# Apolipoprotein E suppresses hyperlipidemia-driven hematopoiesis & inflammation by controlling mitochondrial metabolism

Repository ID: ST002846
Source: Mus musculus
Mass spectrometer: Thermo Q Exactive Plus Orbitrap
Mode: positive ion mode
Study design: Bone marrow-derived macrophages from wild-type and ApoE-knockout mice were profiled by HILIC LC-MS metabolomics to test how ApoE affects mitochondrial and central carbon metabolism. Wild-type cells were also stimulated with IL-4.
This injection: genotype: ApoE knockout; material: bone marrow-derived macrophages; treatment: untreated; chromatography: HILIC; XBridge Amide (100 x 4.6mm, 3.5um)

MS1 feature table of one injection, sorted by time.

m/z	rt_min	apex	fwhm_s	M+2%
803.5197	10.31	2.9e5	11	-
595.9717	10.31	2.9e5	33	-
530.0184	10.34	8.8e5	11	-
191.0292	10.34	4.2e5	7	-
105.0313	10.34	3.7e5	29	-
268.9704	10.36	5.5e5	65	-
162.0501	10.36	2.4e5	15	-
187.0181	10.36	2.2e5	16	-
297.0690	10.42	5.7e5	13	-
104.9693	10.42	2.1e5	24	-
186.9408	10.42	1.8e5	15	-
378.0688	10.45	5.6e5	18	-
298.0638	10.45	3.4e5	13	-
232.0667	10.45	3.3e5	13	-
104.9536	10.45	3.2e5	13	-
268.9525	10.45	3.0e5	15	-
104.0707	10.45	2.2e5	23	-
62.4864	10.45	1.9e5	82	-
350.9721	10.47	6.1e5	21	-
763.5363	10.47	5.2e5	11	-
280.0856	10.47	5.0e5	8	-
558.0304	10.47	4.5e5	7	-
530.1463	10.47	4.4e5	11	-
628.0071	10.47	3.6e5	11	-
612.1477	10.47	3.4e5	10	-
710.0084	10.47	2.9e5	10	-
123.0029	10.47	2.3e5	57	-
854.1106	10.50	1.0e6	10	-
207.2068	10.50	9.0e5	10	-
640.0331	10.50	7.3e5	11	-
725.5603	10.50	7.2e5	8	-
186.9638	10.50	7.1e5	8	-
804.0383	10.50	7.0e5	13	-
269.0485	10.50	6.9e5	39	-
643.5576	10.50	6.6e5	15	-
268.9449	10.50	6.4e5	47	-
187.0245	10.50	6.3e5	33	-
561.5551	10.50	6.2e5	11	-
766.5597	10.50	6.1e5	8	-
684.5582	10.50	6.0e5	8	-
